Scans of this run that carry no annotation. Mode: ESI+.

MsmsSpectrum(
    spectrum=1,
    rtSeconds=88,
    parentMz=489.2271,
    mzs=np.array([335.1277,380.2692,251.0494,380.2354,149.0237,195.1259,363.1759,335.1610,249.1128,489.2231,335.2250,279.1523,105.0689]),
    intensities=np.array([100,28,16,15,9,8,7,6,6,6,6,6,3])
)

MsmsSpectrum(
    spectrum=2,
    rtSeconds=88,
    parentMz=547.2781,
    mzs=np.array([489.2283,547.2785,59.0627,335.1266,249.1127,506.3411,369.1742,506.2476,489.2987,380.2734,383.1562,251.0516,383.1405]),
    intensities=np.array([100,77,29,20,18,17,16,14,11,7,5,4,3])
)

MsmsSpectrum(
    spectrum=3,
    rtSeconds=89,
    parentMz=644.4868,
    mzs=np.array([547.2800,644.4863,489.2277,547.3542,459.2755,547.4064,133.0853,506.2709,506.3420,489.2820,335.1197,249.1124,627.4500,369.1621,547.2385,530.3707,293.1219,251.0508]),
    intensities=np.array([100,85,64,15,12,11,9,8,8,8,7,6,6,6,5,4,3,3])
)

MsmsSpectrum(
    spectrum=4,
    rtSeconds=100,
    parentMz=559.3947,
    mzs=np.array([542.3969,59.0629,412.3129,175.1322,292.1594,291.1544,233.1741,176.1360,292.2188,309.2341,281.1817,291.2139]),
    intensities=np.array([100,76,27,19,18,16,12,10,4,4,4,4])
)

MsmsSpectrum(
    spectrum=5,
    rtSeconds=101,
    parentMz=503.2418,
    mzs=np.array([119.0853,397.1745,383.1875,249.1143,263.1334,486.3419,105.0687,420.9748,301.1427,59.0643,360.2062,378.9842,133.0601,403.2321,292.2456,225.1165,293.0974,119.0502,229.0811,292.9864,417.1169,369.1665,301.1581,468.3560,133.0702,467.3700,443.3435,416.9454]),
    intensities=np.array([100,37,27,27,27,23,22,21,21,19,18,16,14,13,13,12,12,12,11,11,11,10,9,9,9,9,9,9])
)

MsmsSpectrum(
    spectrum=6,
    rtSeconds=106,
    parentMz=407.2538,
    mzs=np.array([407.2556,155.0102,129.1020,301.1429,59.0626,253.2506,149.0270,320.9247,390.3120,129.0504,241.0758,239.1432,356.9768,234.9900,95.0863,87.0564,389.2476,372.2559,347.1453,339.9485,57.0736,284.2740,279.1617,275.0033,264.1285,253.1183,253.2661,235.2562]),
    intensities=np.array([100,76,29,16,14,12,6,5,5,5,5,5,5,4,3,3,3,3,3,3,3,3,3,3,2,2,2,2])
)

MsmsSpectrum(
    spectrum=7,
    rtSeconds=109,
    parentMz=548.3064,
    mzs=np.array([548.3093,489.2434,492.2785,162.9537,433.2139,314.0666,489.2192,216.9763,451.1926,258.0450,531.3005,104.1095,198.9705,385.2507,327.2104,254.9967,180.9576,546.6288,531.3656,165.0900,546.5966,531.4316,531.2803,279.1664,451.2263,149.0254,215.1313,133.0916]),
    intensities=np.array([100,13,10,5,4,3,3,2,2,2,2,2,2,1,1,1,1,1,1,1,1,1,1,1,1,1,1,1])
)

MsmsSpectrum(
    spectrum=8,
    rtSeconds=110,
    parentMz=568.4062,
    mzs=np.array([510.3506,184.0730,548.3096,568.4079,492.3442]),
    intensities=np.array([100,33,20,13,4])
)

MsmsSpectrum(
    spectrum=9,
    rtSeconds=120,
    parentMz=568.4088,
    mzs=np.array([510.3534,568.4069,184.0734,492.3435]),
    intensities=np.array([100,13,13,8])
)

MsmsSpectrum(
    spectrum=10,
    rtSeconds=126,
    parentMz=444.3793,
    mzs=np.array([444.3780,59.0630,427.3159,203.1284,409.3287,175.1327,233.1734,393.2782,315.2531,132.1373,302.1484,139.1122,337.2007,409.2591,233.1831,409.2922]),
    intensities=np.array([100,36,34,8,5,4,3,3,2,2,2,1,1,1,1,1])
)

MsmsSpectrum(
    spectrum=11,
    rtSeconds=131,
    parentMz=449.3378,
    mzs=np.array([449.3337,59.0625,171.1512,417.2422]),
    intensities=np.array([100,50,3,2])
)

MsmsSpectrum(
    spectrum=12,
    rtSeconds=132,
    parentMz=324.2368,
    mzs=np.array([235.1695,115.0738,324.2393,59.0509,289.2052,87.0451,173.1180,179.1058,101.0589,97.0662,149.0256,289.1905,307.1706,57.0361,231.1550,175.1348,131.0625,307.2172,57.0476,173.0775,251.1804,235.2029,117.0876,181.0665,74.0969,231.1714,307.2051]),
    intensities=np.array([100,75,72,50,44,39,32,22,20,20,17,17,16,14,14,13,12,9,7,7,6,6,6,5,4,4,3])
)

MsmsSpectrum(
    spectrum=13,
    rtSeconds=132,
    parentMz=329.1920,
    mzs=np.array([309.2272,329.1944,327.0774,235.1683,289.2024,174.9949,310.2275,307.2059,324.1949,98.9840,327.2674,327.1449,324.2342,327.1732,152.0657,327.1841,175.1284,253.0062,251.0468,327.2346,326.2103,326.3837,179.1052,231.1628,59.0608,233.0389,261.1763,229.1012]),
    intensities=np.array([100,69,50,33,21,18,17,14,14,14,12,12,12,9,9,8,7,7,7,7,7,7,7,7,7,7,6,6])
)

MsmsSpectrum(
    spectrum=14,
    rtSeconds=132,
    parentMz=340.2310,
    mzs=np.array([329.1976,309.2272,327.0727,340.2314,324.1921,329.1520,326.2039,324.2390,235.1732,327.1679,310.2348,59.0513,307.1973,183.0919,174.9941,323.2104,326.2592,175.1403,327.0131,289.1934,326.3212,131.0659,250.9965,168.0510,175.1295,277.2099,329.0857,233.0421]),
    intensities=np.array([100,69,30,25,23,21,19,18,18,17,16,16,15,15,14,14,12,12,11,10,10,10,9,9,9,9,8,8])
)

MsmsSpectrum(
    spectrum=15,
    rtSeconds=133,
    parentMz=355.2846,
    mzs=np.array([308.2612,309.2283,323.2101,343.1756,340.2355,326.2623,302.1444,327.1893,176.1354,329.1987,338.2198,329.0000,263.1926,279.1579,327.0837,355.2878,175.1318,338.2418,285.1753,307.2003,343.2167,326.2778,310.2263,289.1986,87.0408,340.2085,327.0023,324.2269]),
    intensities=np.array([100,95,91,87,78,69,66,56,48,48,41,41,36,33,32,32,32,31,28,27,26,24,22,21,21,21,20,20])
)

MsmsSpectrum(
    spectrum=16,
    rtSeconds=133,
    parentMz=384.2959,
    mzs=np.array([367.2674,384.2980,59.0608,59.0513,308.2599,355.2889,175.1333,326.2657,302.1435,338.2274,343.1799,329.2005,327.0682,355.1019,117.0924,355.2146,327.1848,313.1899,309.2359,343.1148,355.3530,263.1732,251.1917,324.1913,302.1694,291.2159,343.2507,329.1113]),
    intensities=np.array([100,34,28,26,22,22,21,15,15,13,13,11,11,10,10,9,8,8,8,8,8,6,5,5,4,4,4,4])
)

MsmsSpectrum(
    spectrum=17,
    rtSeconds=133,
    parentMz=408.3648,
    mzs=np.array([367.2704,384.3306,195.1236,149.0234,391.3449,302.1422,384.3090,343.1734,355.2898,133.0889,384.2857,175.1313,338.2283,326.2707,329.1969,233.1733,384.2163,309.2220,355.2068,236.1667,250.1755,355.3444,408.3647,310.2360,309.2392,301.1378,331.2297,327.0891]),
    intensities=np.array([100,31,22,21,21,17,16,16,16,15,14,14,14,13,12,11,9,9,9,8,7,7,7,5,5,5,4,4])
)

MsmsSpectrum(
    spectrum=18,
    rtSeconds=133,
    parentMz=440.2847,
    mzs=np.array([440.2840,367.2706,409.2801,426.3091,384.3373,384.2878,426.2898,391.3300,391.2815,203.1290,87.0445,302.1481,355.2415,195.1205,115.0743,326.2696,175.1320,349.2704,329.1922,217.1427,59.0517,309.2221,426.2695,338.2263,159.0969,343.1694,426.2418,250.1791]),
    intensities=np.array([100,57,48,36,28,22,21,18,14,14,13,12,10,9,9,9,9,9,8,8,7,7,7,7,7,6,6,6])
)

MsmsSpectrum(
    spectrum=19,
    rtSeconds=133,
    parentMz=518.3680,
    mzs=np.array([159.0642,440.2789,367.2682,381.3016,426.3103,440.3067,384.2993,518.3611,441.3084,409.2722,384.3366,440.3318,203.1264,501.3415,233.1712,195.1231,409.2869,408.3640,441.3403,302.1399,236.1642,175.1293,440.2482,423.2611,408.2905,391.3421,173.1186,384.2344]),
    intensities=np.array([100,82,67,65,49,47,45,28,28,25,24,21,18,18,16,16,12,12,11,10,10,9,9,9,9,8,8,8])
)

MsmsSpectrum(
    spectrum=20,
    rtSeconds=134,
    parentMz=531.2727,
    mzs=np.array([440.2929,159.0633,381.3005,426.2995,518.3686,409.2779,367.2665,441.3129,384.2932,384.3348,531.2767,426.3248,441.3394,483.3568,367.2831,195.1195,384.3170,265.2513,426.2620,440.2187,338.2273,347.2304,440.3678,247.2566,119.0846,302.1389,408.3098,343.1693]),
    intensities=np.array([100,87,81,41,41,30,29,18,18,18,11,11,11,11,10,9,9,9,8,8,7,7,7,7,6,6,6,6])
)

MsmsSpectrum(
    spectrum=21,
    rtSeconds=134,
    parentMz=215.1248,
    mzs=np.array([215.1249,149.9703,123.0799,131.9608,113.9487,154.9735,173.1174,172.9868,172.9818,173.1313]),
    intensities=np.array([100,46,34,29,21,14,11,11,6,3])
)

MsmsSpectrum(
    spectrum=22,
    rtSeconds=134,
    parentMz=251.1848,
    mzs=np.array([215.1219,59.0509,149.9704,149.0235,175.1390,172.9874,149.0542,177.0580,117.0884,149.0743,131.9590,117.0987]),
    intensities=np.array([100,89,52,28,14,14,13,12,7,6,4,4])
)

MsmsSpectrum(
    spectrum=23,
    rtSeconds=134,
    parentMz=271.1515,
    mzs=np.array([271.1508,215.1223,251.1848,149.0223,251.1226,172.9907,177.0572,170.0741,251.2309,59.0638,149.9692,123.0771,250.9737,175.1344,173.1248,128.9492,251.0442]),
    intensities=np.array([100,81,64,44,15,14,13,10,10,8,8,5,5,4,4,4,3])
)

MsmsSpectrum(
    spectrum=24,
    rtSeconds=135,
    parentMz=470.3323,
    mzs=np.array([149.0232,337.2208,470.3358,354.2523,382.2442,203.1231,151.0250,453.2931,309.2200,453.3121,382.2890,150.0262,175.1352,365.2278,279.1593,382.2694,354.2044,59.0516,347.2412,337.2478,319.2051,319.2921,87.0462,382.3043,233.1793,453.2238,281.1650,173.1270]),
    intensities=np.array([100,100,81,66,66,44,41,35,34,33,30,30,29,28,25,23,20,20,18,17,17,17,16,13,12,12,11,11])
)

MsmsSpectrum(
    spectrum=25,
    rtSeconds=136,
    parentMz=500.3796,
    mzs=np.array([500.3777,483.3554,337.2246,470.3276,175.1316,382.2427,382.2817,453.3049,59.0514,233.1762,354.2566,309.2225,203.1307,149.0219,470.2479,117.0910,279.1673,281.1674,151.0273,365.2168,279.0899,470.3726,205.0844,470.2885,291.2118,367.2728,365.2480,349.2470]),
    intensities=np.array([100,61,29,28,27,20,18,18,15,15,9,8,8,7,7,7,7,6,6,5,5,5,4,4,4,3,3,3])
)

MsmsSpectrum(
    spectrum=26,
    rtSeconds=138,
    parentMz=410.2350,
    mzs=np.array([386.3983,301.1411]),
    intensities=np.array([100,12])
)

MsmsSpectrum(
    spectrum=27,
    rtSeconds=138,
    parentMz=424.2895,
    mzs=np.array([386.3996,410.2756,301.1414,239.1508,410.2273]),
    intensities=np.array([100,28,10,6,4])
)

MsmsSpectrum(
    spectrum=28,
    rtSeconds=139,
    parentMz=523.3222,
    mzs=np.array([386.3999,523.3243,514.4169,410.2758,171.0294,424.2947,497.3851,514.3459,247.1345,514.3720,239.1504,479.3603,410.3101,514.2696,424.3723,424.2512,227.0878,407.3380,410.2394,181.0818,463.2794,143.0367,301.1306,514.3156,301.1460,514.4511,165.0874]),
    intensities=np.array([100,60,30,29,27,20,18,12,12,11,11,10,9,8,7,7,7,6,6,5,5,4,4,4,4,4,3])
)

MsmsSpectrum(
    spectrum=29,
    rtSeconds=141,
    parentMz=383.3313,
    mzs=np.array([342.3723,383.3291,301.1408]),
    intensities=np.array([100,47,31])
)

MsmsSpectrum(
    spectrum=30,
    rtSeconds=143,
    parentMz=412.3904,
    mzs=np.array([367.2687,396.2570,335.1250,309.2259,395.2623,384.3357,175.1302,59.0520,59.0626,87.0464,117.0872,203.1255,159.0985,384.2971,233.1757,384.2552,149.0228,384.3177,251.1824,217.1444,313.1686,302.1510,384.2279,396.3019,324.2392,313.2354,221.1358,384.3593]),
    intensities=np.array([100,69,53,52,50,35,28,22,15,15,15,12,11,11,10,10,10,10,9,9,8,8,7,7,6,6,6,6])
)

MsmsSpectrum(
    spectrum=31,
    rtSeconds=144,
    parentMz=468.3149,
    mzs=np.array([413.2675,367.2719,283.1749,413.3212,396.2560,412.2852,335.1182,384.3290,309.2254,395.2643,175.1341,133.0838,395.2974,451.3633,335.1335,115.0739,396.2163,301.1367,396.2917,173.1173,413.1881,412.2562,412.3880,307.1717,101.0580,395.2529,413.1657,412.1774]),
    intensities=np.array([100,36,28,24,20,18,14,11,11,10,9,9,7,7,6,6,5,5,5,4,4,4,4,4,4,4,4,4])
)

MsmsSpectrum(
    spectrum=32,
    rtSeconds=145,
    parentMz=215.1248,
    mzs=np.array([113.9542,149.9739,131.9578,213.1014,172.9933,131.0813,123.0819,59.0673,154.9785,179.1093,213.1208,213.1970,213.0755,173.1185,130.9339,130.0665,70.0680]),
    intensities=np.array([100,81,66,62,51,34,30,28,22,16,13,9,9,8,7,7,5])
)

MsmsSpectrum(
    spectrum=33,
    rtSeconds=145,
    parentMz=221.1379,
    mzs=np.array([215.1242,172.9876,149.9732,213.1111,131.0813,173.1250,192.0141,101.0156,213.1610,123.0779,59.0499,59.0586]),
    intensities=np.array([100,29,27,24,14,13,11,8,6,5,3,3])
)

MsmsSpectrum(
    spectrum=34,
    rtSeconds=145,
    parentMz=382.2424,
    mzs=np.array([149.0228,151.0283,150.0273,382.2455,207.0917,87.0449,205.0880,281.1692,279.1637,115.0771,203.1257,365.2577,231.1547]),
    intensities=np.array([100,29,28,10,6,5,5,5,5,4,4,4,3])
)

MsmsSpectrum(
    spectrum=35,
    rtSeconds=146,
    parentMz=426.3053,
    mzs=np.array([149.0226,426.3097,409.2808,382.2436,151.0283,419.2237,150.0266,382.2947,101.0603,175.1346,59.0518,231.1604,329.2234,279.0873,419.3170,203.1255,207.0873,217.1411,206.0888,87.0465,365.2448,281.1633,205.0828,300.2389,159.0956,239.1518,419.2977,382.2709]),
    intensities=np.array([100,63,54,53,44,32,31,26,26,23,20,19,16,15,15,14,12,11,11,10,9,8,8,8,7,7,7,7])
)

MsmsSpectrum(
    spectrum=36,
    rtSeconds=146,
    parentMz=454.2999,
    mzs=np.array([440.3147,440.2839,426.3083,382.2485,426.2699,382.2874,409.2733,419.2260,409.2922,423.2706,279.1674,175.1303,203.1263,149.0213,454.2955,159.1065,101.0584,150.0242,281.1443,337.2148,217.1430,275.1765,440.2488,413.2574,240.1503,293.2054,283.1521,419.2946]),
    intensities=np.array([100,71,65,56,43,41,39,27,26,25,22,21,20,19,18,15,14,12,12,11,11,10,10,7,7,6,6,5])
)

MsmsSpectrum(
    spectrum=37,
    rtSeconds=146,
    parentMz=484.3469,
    mzs=np.array([454.3062,470.3280,484.3455,426.2921,440.2977,440.3226,440.2764,467.3222,409.2760,478.3653,101.0604,478.3930,470.2503,167.9946,478.2326,467.3040,453.2274,453.3165,175.1344,203.1323,453.2957,291.2240,251.1865,231.1654,159.0671,59.0519,382.2624,233.1728]),
    intensities=np.array([100,65,63,52,48,45,34,32,27,27,26,25,21,21,20,17,14,14,14,12,12,11,11,11,11,10,9,9])
)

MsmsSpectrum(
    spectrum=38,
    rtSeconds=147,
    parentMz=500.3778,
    mzs=np.array([484.3407,500.3832,440.3130,483.3526,467.3211,470.3313,454.3161,175.1341,453.3058,454.2982,470.2494,478.3950,382.2913,233.1746,470.3564,59.0506,117.0937,426.2687,484.2455,409.2816,440.2805,423.2519,231.1611,484.2961,409.2639,478.4353,453.2856,251.1855]),
    intensities=np.array([100,69,55,54,41,30,30,29,26,20,17,14,14,14,13,12,12,11,10,10,10,10,9,8,8,8,7,7])
)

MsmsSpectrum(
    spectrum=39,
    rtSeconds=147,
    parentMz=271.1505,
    mzs=np.array([235.1657,149.0195,271.1481,218.1118,179.1050,179.1132,254.1891,235.1272,128.0589,235.1997,59.0604]),
    intensities=np.array([100,66,50,18,18,17,5,5,4,3,3])
)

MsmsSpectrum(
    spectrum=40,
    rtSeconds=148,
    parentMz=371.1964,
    mzs=np.array([337.2187,354.2486,59.0622,371.2001,309.2240,175.1306,271.1510,235.1687,203.1272,221.1400,354.3365,354.2930,337.2629,337.3162,354.3613,279.1791,319.2162,336.3208,354.1815,279.1019]),
    intensities=np.array([100,58,55,29,23,13,11,11,10,9,9,7,6,6,5,4,3,3,3,3])
)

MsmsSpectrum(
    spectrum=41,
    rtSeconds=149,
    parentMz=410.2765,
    mzs=np.array([410.2744,195.1225,337.2162,391.3468,149.0223,371.2051,408.3007,408.3657,132.1371,354.2512,391.2849,250.1829,309.2166,175.1314,167.0322,87.0446,251.0505,59.0512,354.3517,279.1558,115.0752,408.2395,101.0587,391.2156,59.0643,354.1917,337.2562,354.3338]),
    intensities=np.array([100,66,60,42,42,42,31,26,23,22,18,13,12,12,10,10,10,9,9,9,9,8,8,8,7,7,7,7])
)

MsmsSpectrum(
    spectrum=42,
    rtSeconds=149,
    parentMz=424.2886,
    mzs=np.array([410.2781,424.2892,337.2236,239.1482,391.3402,410.3164,408.3080,371.1984,407.3335,195.1214,410.3619,408.3616,149.0208,354.2384,101.0618,133.0833,391.2870,410.2280,341.2315,371.1651,337.2517,233.1717,157.1225,271.1581,407.2900,371.2244,354.2861,371.3084]),
    intensities=np.array([100,81,30,29,24,23,23,21,17,17,14,13,13,12,12,11,10,9,9,8,7,7,6,6,6,6,6,6])
)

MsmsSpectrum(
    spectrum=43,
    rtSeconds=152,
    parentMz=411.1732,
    mzs=np.array([342.3732,411.1717,301.1401]),
    intensities=np.array([100,30,13])
)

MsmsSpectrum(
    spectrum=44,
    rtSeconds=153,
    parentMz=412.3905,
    mzs=np.array([395.2628,380.2685,175.1312,59.0517,351.2365,251.0464,368.2572,59.0621,87.0453,195.1223,203.1284,380.2239,117.0934,233.1751,380.3253,261.1686,368.2150,363.3194,363.3008,367.2548,367.2745,368.2342,251.0917,376.3116,380.3536,173.1149,279.0945,233.0760]),
    intensities=np.array([100,51,34,32,30,26,19,18,18,16,15,14,13,11,9,9,8,8,8,8,7,7,6,6,5,5,5,5])
)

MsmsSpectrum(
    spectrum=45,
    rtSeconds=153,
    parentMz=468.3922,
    mzs=np.array([412.2899,395.2646,283.1739,412.1723,380.2635,412.3863,367.2632,175.1326,451.3670,133.0853,203.1265,195.1201,233.1704,251.0442,177.1110,380.2070,412.2486,173.1206,412.1896,351.2446,380.2946,380.3362,376.3188,451.2901,115.0793,363.3009,368.2704,368.2562]),
    intensities=np.array([100,86,36,20,20,20,19,17,15,13,12,12,10,9,8,7,6,6,6,5,5,5,5,5,5,4,4,4])
)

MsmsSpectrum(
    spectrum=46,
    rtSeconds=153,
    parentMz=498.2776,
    mzs=np.array([412.2868,395.2641,468.3076,468.3796,283.1718,412.1703,468.3404,380.2593,412.3889,88.1127,233.1723,203.1250,368.2196,87.0472,395.2898,261.1685,380.2765,451.3521,380.3515,279.1780,251.0448,367.2805,175.1331,279.1616,468.3254,351.2241,468.4165,468.2564]),
    intensities=np.array([100,71,51,45,30,29,25,17,14,13,12,11,11,11,11,9,8,7,7,7,7,7,7,7,7,6,6,6])
)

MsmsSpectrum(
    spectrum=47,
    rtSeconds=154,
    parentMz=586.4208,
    mzs=np.array([301.1394,586.4129,498.3246,579.2957,498.3521,412.2917]),
    intensities=np.array([100,18,10,8,7,5])
)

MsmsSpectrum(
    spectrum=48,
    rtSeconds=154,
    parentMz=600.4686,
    mzs=np.array([301.1400,586.4163,498.3374,579.2892,415.2518,468.3914,412.2914,498.3700,579.3608,133.0845,395.2650,586.3229,579.4224,569.4045,439.3360,327.1787,175.1312]),
    intensities=np.array([100,45,21,18,10,7,7,6,5,5,4,4,4,4,4,4,3])
)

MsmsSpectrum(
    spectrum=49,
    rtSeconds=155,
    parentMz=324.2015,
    mzs=np.array([115.0749,289.2026,59.0516,307.2106,87.0455,173.1167,317.1223,307.1764,149.0228,279.1865,292.9904,57.0358,205.0813,203.1235,159.0621,175.1259,131.0680,191.1285,101.0611,97.0676,317.1883,317.2109,117.0904,317.1024,306.2115,69.0729,289.2300,279.1566]),
    intensities=np.array([100,96,75,60,54,42,35,32,31,30,29,29,28,24,24,21,21,20,18,17,14,14,11,10,9,9,9,9])
)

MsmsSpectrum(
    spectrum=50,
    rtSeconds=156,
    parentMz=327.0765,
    mzs=np.array([327.0797,324.2425,310.2304,324.2063,174.9915,307.2088,289.1982,307.1774,307.2219,251.0038,317.1144,324.3250,98.9857,176.1336,317.1936,152.0642,59.0505,233.0301,271.1940,289.2152,205.0881,203.1290,149.0273,279.1811,153.0661,324.1895,279.1534,215.0231]),
    intensities=np.array([100,48,44,36,25,25,19,18,18,15,14,13,11,11,11,10,10,10,9,9,8,8,8,8,7,7,6,6])
)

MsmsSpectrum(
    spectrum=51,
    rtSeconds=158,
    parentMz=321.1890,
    mzs=np.array([215.1247,172.9886,149.9712,173.1291,97.0066,198.1360,250.9740,59.0632,236.8936,149.0269]),
    intensities=np.array([100,28,18,13,12,5,4,3,3,3])
)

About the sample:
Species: Mus musculus
Method: QTOF positive mode
Material: lipid standards
Run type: standard
Data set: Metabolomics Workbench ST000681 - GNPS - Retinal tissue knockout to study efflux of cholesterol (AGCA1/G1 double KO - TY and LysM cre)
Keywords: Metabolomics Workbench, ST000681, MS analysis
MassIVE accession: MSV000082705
